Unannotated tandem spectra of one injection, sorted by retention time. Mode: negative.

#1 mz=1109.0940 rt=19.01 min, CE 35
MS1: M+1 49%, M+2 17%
strong (>30%): 972.855 1048.740
medium (5-30%): 932.914 935.028
weak (<5%): 671.040 934.344

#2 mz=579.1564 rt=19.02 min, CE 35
strong (>30%): 459.125 489.043
medium (5-30%): 289.090 369.095 399.107 429.119 441.122 519.121 561.115
weak (<5%): 471.037 501.092

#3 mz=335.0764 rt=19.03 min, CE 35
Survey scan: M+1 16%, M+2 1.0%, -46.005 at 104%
strong (>30%): 289.025

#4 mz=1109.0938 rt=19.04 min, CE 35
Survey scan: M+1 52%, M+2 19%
strong (>30%): 972.939 1048.771
medium (5-30%): 932.842 934.950
weak (<5%): 671.020 944.909 972.303 990.934

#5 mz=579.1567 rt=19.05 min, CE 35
strong (>30%): 459.079 489.138
medium (5-30%): 289.083 369.114 399.194 429.071 441.185 519.089 561.083
weak (<5%): 471.106 501.159

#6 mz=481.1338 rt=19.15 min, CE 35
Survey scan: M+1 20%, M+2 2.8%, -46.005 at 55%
strong (>30%): 435.094
medium (5-30%): 287.114
weak (<5%): 318.964 337.106 463.008

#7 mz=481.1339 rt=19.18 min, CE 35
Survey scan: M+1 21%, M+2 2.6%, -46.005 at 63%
strong (>30%): 435.054
medium (5-30%): 287.025 463.204
weak (<5%): 319.131 355.108 435.689

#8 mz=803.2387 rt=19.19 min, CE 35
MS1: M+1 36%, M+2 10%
strong (>30%): 366.950
medium (5-30%): 473.212 478.926 610.981 756.975 773.547 784.972 792.818 794.375
weak (<5%): 451.428 452.364 459.354 731.600 770.938

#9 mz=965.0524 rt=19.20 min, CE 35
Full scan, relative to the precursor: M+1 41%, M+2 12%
strong (>30%): 874.836 946.881
medium (5-30%): 902.831 920.764 946.276
weak (<5%): 857.037 858.922 884.928 892.855

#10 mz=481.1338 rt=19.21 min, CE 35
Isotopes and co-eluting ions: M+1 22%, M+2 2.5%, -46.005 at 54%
strong (>30%): 435.097 463.001
medium (5-30%): 286.905 301.054 355.111 437.007 450.087 458.927 467.047
weak (<5%): 292.111 318.982 360.963 404.694 418.393

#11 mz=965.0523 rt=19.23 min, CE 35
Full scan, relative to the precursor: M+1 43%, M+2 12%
strong (>30%): 874.838 902.806 946.700
medium (5-30%): 920.836
weak (<5%): 856.872 884.932 892.904

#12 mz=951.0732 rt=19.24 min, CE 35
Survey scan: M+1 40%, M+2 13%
strong (>30%): 932.832
weak (<5%): 301.076 612.973

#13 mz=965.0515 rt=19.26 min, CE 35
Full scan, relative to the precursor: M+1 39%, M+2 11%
strong (>30%): 874.885 902.872 946.658
medium (5-30%): 857.009 920.712
weak (<5%): 884.869 893.001

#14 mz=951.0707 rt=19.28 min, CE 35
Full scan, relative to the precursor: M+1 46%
strong (>30%): 932.850
weak (<5%): 301.088 612.929

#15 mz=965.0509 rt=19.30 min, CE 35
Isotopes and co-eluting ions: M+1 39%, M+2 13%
strong (>30%): 874.881 902.785 946.700
medium (5-30%): 856.900 920.864
weak (<5%): 884.759 892.782

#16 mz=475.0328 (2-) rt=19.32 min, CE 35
strong (>30%): 465.985
medium (5-30%): 453.124

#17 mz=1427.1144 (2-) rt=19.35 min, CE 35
strong (>30%): 1426.370

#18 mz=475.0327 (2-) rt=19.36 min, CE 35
strong (>30%): 465.970
medium (5-30%): 453.108

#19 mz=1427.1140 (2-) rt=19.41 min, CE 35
strong (>30%): 721.245

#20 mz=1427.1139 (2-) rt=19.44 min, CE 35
strong (>30%): 1428.650

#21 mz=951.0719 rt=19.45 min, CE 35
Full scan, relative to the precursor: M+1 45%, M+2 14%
strong (>30%): 932.795
weak (<5%): 301.051 612.980

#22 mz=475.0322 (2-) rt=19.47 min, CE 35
strong (>30%): 466.022
medium (5-30%): 453.127
weak (<5%): 452.251

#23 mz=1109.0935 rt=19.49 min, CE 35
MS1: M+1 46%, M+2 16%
strong (>30%): 934.940 972.773 1048.766
medium (5-30%): 932.899 1048.138
weak (<5%): 671.051 944.915 990.861

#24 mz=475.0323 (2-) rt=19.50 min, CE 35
strong (>30%): 466.015
medium (5-30%): 453.129

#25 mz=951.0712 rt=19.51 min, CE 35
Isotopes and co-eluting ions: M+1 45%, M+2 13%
strong (>30%): 932.854
weak (<5%): 301.056 612.921

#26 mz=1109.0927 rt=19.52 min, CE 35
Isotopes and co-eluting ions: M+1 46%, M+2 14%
strong (>30%): 972.812 1048.770
medium (5-30%): 932.896 934.898
weak (<5%): 671.055 944.910 990.934

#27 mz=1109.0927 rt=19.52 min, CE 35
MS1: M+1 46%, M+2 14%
strong (>30%): 973.905 1048.918 1049.809
medium (5-30%): 932.888 933.863 934.996 935.948 972.955
weak (<5%): 670.957 672.086 945.981 991.823

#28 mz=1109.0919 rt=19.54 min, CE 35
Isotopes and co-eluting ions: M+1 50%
strong (>30%): 972.799 1048.790
medium (5-30%): 932.924 934.903
weak (<5%): 670.969 944.912 990.957

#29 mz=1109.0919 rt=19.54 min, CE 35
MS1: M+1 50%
strong (>30%): 973.854 1049.060 1049.875
medium (5-30%): 932.856 933.916 935.096 936.059 972.829
weak (<5%): 670.949 671.981 991.888 1048.269

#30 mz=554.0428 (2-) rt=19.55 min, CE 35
strong (>30%): 473.062 494.946 517.050
medium (5-30%): 391.146 467.094 481.062 486.070 508.085 523.907 532.032 539.991 545.001 822.863 932.803

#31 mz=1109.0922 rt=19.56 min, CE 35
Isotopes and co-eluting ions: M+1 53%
strong (>30%): 972.791 1048.777
medium (5-30%): 932.931 934.914
weak (<5%): 670.981 990.853

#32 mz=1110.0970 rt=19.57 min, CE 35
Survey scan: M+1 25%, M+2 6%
strong (>30%): 973.907 1049.804
medium (5-30%): 933.927 935.400 936.105 973.233 1048.843
weak (<5%): 933.045 991.879

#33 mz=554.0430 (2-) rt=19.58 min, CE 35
strong (>30%): 473.064 494.985 517.067
medium (5-30%): 467.088 481.012 486.025 508.018 523.918 532.086 540.041 545.018 822.890 932.864
weak (<5%): 482.096

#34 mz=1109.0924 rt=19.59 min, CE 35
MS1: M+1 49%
strong (>30%): 972.808 1048.727
medium (5-30%): 932.903 934.913
weak (<5%): 671.044 944.991 990.782

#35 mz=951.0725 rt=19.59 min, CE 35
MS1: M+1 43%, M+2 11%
strong (>30%): 932.816
weak (<5%): 301.042 613.034

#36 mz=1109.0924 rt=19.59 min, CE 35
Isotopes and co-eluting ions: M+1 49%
strong (>30%): 973.859 1049.823
medium (5-30%): 933.923 935.400 936.018 973.142 1048.895
weak (<5%): 672.082 933.000 945.981 991.975

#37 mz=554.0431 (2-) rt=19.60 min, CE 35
strong (>30%): 467.144 473.046 494.959 517.022
medium (5-30%): 459.090 481.022 486.022 523.993 532.038 540.023 544.998 823.012 932.844
weak (<5%): 482.169

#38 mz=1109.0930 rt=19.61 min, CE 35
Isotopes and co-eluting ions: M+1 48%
strong (>30%): 972.838 1048.725
medium (5-30%): 932.920 934.915
weak (<5%): 670.975 945.021 990.849

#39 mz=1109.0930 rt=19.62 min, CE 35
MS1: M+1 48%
strong (>30%): 973.895 1049.036 1049.800
medium (5-30%): 933.936 935.102 935.972 973.044
weak (<5%): 671.089 672.142 932.886 945.915 991.896 1048.238

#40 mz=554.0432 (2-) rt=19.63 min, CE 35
strong (>30%): 467.096 473.053 495.000 517.059
medium (5-30%): 459.118 481.042 486.113 523.966 532.042 540.062 545.058 822.817 932.859 972.858

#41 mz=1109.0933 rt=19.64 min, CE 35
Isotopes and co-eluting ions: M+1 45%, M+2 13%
strong (>30%): 934.909 972.794 1048.765
medium (5-30%): 932.901 990.825
weak (<5%): 671.051 944.909 946.935

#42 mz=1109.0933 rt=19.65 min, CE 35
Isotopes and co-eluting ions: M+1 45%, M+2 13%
strong (>30%): 973.897 1049.780
medium (5-30%): 933.899 935.383 936.014 973.137 1049.055
weak (<5%): 672.096 932.884 946.158 947.993 991.972

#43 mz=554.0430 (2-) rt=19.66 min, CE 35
strong (>30%): 467.050 472.984 494.973
medium (5-30%): 459.036 481.002 486.092 517.046 524.084 532.058 540.005 544.951 822.887 932.803 972.821

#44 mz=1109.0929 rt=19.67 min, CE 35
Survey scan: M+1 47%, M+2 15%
strong (>30%): 972.818 1048.732
medium (5-30%): 933.048 935.087 990.859
weak (<5%): 671.022 932.428 934.474 944.961 946.926

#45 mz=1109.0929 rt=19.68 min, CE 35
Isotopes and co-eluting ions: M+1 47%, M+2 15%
strong (>30%): 973.993 1049.822
medium (5-30%): 933.925 935.172 936.051 973.111 991.980 1049.125
weak (<5%): 671.104 672.134 933.024 945.978 948.006

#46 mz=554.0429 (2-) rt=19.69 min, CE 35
strong (>30%): 467.131 473.016 495.012
medium (5-30%): 459.103 466.153 481.017 486.069 517.029 523.878 532.017 539.978 545.009 932.875 972.758

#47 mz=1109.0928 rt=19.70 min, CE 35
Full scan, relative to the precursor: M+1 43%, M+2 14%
strong (>30%): 934.920 972.812 1048.753
medium (5-30%): 932.797 990.870
weak (<5%): 500.993 632.943 670.884 944.879 946.880

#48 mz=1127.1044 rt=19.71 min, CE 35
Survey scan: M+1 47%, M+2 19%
strong (>30%): 883.927 912.659 972.882 974.377 990.692 1046.930 1066.584 1083.052
medium (5-30%): 763.000 783.028 841.251 952.683 956.898 964.073

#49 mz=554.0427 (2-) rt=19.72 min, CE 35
strong (>30%): 467.053 473.061 494.963
medium (5-30%): 459.168 466.180 481.001 486.101 517.013 523.898 532.069 539.944 544.990 932.816 972.783

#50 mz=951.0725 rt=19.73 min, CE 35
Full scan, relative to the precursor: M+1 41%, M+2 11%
strong (>30%): 932.823
weak (<5%): 301.019 613.039

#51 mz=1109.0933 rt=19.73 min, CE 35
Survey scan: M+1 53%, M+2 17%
strong (>30%): 934.913 972.843 1048.766
medium (5-30%): 932.929 990.906
weak (<5%): 671.061 945.081 946.833

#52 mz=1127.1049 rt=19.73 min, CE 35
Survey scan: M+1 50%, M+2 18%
strong (>30%): 953.014 990.938 1108.332 1109.065
medium (5-30%): 798.806 908.877 932.675 935.082 941.126 951.005 982.986 1004.890 1036.423 1049.875

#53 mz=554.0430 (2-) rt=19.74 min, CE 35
strong (>30%): 467.089 473.096 494.963
medium (5-30%): 459.075 466.051 480.997 486.028 516.942 523.865 531.995 539.953 544.921 932.767 972.761

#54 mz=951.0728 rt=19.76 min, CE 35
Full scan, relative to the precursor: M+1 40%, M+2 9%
strong (>30%): 932.853
weak (<5%): 300.991 612.921

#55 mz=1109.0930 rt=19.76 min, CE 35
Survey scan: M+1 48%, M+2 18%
strong (>30%): 934.872 972.839 1048.776
medium (5-30%): 670.916 933.005 990.837
weak (<5%): 632.838 914.904 944.973 946.913

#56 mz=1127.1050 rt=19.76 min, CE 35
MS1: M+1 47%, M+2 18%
strong (>30%): 945.091 952.734 972.968 990.868 1066.628 1082.748 1108.624
medium (5-30%): 738.176 870.750 907.100 947.069 1020.577 1091.352 1105.347

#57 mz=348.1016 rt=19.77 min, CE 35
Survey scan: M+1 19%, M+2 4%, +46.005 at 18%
strong (>30%): 207.010 304.070

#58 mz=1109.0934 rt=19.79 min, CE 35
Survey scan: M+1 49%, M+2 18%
strong (>30%): 934.849 972.800 1048.758
medium (5-30%): 671.074 932.873 990.828
weak (<5%): 463.026 633.023 944.817 946.911 1080.769

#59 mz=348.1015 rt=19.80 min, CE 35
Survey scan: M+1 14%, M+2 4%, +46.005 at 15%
strong (>30%): 207.034 304.065

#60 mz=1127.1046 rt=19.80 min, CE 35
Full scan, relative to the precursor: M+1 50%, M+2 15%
strong (>30%): 909.345 972.831 990.743 1019.199 1065.135 1067.210 1108.922
medium (5-30%): 643.009 795.141 929.060 932.684 1028.442 1082.511 1090.875

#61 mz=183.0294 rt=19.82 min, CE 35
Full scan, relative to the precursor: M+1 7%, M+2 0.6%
strong (>30%): 124.008 167.945

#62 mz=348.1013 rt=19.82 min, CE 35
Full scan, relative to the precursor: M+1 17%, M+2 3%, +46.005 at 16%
strong (>30%): 207.029 304.033

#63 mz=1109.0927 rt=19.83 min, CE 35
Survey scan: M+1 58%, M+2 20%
strong (>30%): 934.967 972.943 1048.685
medium (5-30%): 932.966 972.287 990.949
weak (<5%): 670.899 934.303 944.868 946.960 1080.803

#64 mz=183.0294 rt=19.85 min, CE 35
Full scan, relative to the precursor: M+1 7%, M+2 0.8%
strong (>30%): 124.024 167.972

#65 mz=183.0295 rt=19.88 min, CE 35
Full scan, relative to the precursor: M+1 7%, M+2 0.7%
strong (>30%): 124.064 167.928

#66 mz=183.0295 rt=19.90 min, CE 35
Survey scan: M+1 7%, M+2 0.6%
strong (>30%): 123.940 167.965

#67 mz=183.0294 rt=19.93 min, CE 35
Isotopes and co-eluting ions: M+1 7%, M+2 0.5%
strong (>30%): 123.981 167.978

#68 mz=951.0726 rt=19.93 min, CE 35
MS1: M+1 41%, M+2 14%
strong (>30%): 932.842
weak (<5%): 301.086 612.951

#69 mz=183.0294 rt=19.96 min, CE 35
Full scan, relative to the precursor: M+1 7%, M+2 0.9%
strong (>30%): 124.065 168.030

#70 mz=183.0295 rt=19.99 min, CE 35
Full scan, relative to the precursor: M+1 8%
strong (>30%): 124.041 167.969

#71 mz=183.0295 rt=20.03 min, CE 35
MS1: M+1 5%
strong (>30%): 123.957 168.044

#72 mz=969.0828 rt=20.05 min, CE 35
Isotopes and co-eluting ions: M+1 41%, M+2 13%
strong (>30%): 301.134 894.843 907.030 924.288 925.030 950.914
medium (5-30%): 632.953 635.051 766.979 836.968 876.768 880.839 906.396 932.885

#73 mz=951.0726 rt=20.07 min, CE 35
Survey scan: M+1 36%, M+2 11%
strong (>30%): 932.808
weak (<5%): 301.106 613.034

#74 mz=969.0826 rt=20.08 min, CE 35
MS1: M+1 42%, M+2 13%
strong (>30%): 301.104 632.944 755.068 876.959 895.014 906.956 924.848 950.472
medium (5-30%): 635.069 754.417 799.070 816.685 850.922 951.096

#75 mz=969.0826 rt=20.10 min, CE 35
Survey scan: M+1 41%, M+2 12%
strong (>30%): 301.080 633.023 876.973 894.973 906.960 925.000 950.885
medium (5-30%): 574.998 737.024 755.075 799.077 816.941 866.946 881.200

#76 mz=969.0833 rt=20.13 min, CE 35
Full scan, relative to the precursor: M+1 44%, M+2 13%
strong (>30%): 301.027 880.875 894.917 906.909 924.979 950.804
medium (5-30%): 575.147 633.352 666.882 711.079 754.994 806.956 817.004 876.983

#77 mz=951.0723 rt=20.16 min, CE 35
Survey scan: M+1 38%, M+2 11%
strong (>30%): 932.857
weak (<5%): 301.130 612.902

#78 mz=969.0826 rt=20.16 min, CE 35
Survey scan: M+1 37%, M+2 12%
strong (>30%): 906.863 924.840 950.903
medium (5-30%): 301.233 453.206 633.037 711.021 737.261 754.886 816.852 880.966 894.909 933.028
weak (<5%): 850.955

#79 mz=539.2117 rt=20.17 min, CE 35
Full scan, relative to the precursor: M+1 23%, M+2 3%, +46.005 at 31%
strong (>30%): 491.149
weak (<5%): 343.252

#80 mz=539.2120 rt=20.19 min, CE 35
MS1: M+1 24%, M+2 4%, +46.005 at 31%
strong (>30%): 491.178
weak (<5%): 343.240

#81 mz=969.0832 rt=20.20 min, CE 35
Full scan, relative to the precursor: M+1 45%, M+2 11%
strong (>30%): 906.989 924.779 950.940
medium (5-30%): 300.872 633.270 693.236 710.932 742.979 817.028 851.201 880.991 881.893 894.882 949.964

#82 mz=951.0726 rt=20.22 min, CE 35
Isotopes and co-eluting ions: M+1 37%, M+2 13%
strong (>30%): 932.851
weak (<5%): 301.024 613.007

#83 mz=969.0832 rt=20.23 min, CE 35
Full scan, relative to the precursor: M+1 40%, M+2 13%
strong (>30%): 924.885 950.886
medium (5-30%): 301.211 465.241 710.726 755.223 767.007 806.843 817.169 880.856 906.950 909.863 911.650 932.874

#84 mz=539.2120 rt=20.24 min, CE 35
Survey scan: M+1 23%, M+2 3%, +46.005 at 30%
strong (>30%): 491.179
weak (<5%): 343.166

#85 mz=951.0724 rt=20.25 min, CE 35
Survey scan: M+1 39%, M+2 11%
strong (>30%): 932.852
weak (<5%): 301.052 612.918

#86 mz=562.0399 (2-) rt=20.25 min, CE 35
strong (>30%): 353.165 383.163 443.117 473.165 503.201
medium (5-30%): 413.374 425.267 455.116 459.263 485.160 487.044 540.055 545.157 553.122

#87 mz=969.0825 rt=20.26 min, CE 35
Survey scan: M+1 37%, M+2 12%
strong (>30%): 816.935 925.029 950.925
medium (5-30%): 301.137 635.094 669.069 755.146 766.760 799.068 874.785 876.895 880.506 906.782 933.005

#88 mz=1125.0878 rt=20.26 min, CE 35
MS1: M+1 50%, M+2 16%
strong (>30%): 341.078 685.128 731.206 890.917 892.587 932.590 962.907 989.010 1080.035 1106.800

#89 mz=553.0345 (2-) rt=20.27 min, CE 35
strong (>30%): 463.111 472.065 484.957 493.986 516.069 543.946
medium (5-30%): 391.152 458.127 466.049 471.034 480.019 522.183 535.030 538.954

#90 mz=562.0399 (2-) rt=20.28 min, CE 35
strong (>30%): 353.168 383.045 443.025 473.139 480.860 503.148 540.244 552.949
medium (5-30%): 395.198 425.256 455.078 466.061 501.030 545.190

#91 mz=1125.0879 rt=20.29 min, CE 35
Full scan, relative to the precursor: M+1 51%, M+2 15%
strong (>30%): 687.045 887.117 907.019 972.623 1080.839 1088.645 1106.495
medium (5-30%): 1063.132

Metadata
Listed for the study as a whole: Jatropha curcas, blank sample
Instrument: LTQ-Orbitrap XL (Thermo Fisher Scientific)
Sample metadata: isolate: KDRI2022_SE15_JC0004; organism: Jatropha curcas; dev stage: stage 4; tissue: fruit
Title: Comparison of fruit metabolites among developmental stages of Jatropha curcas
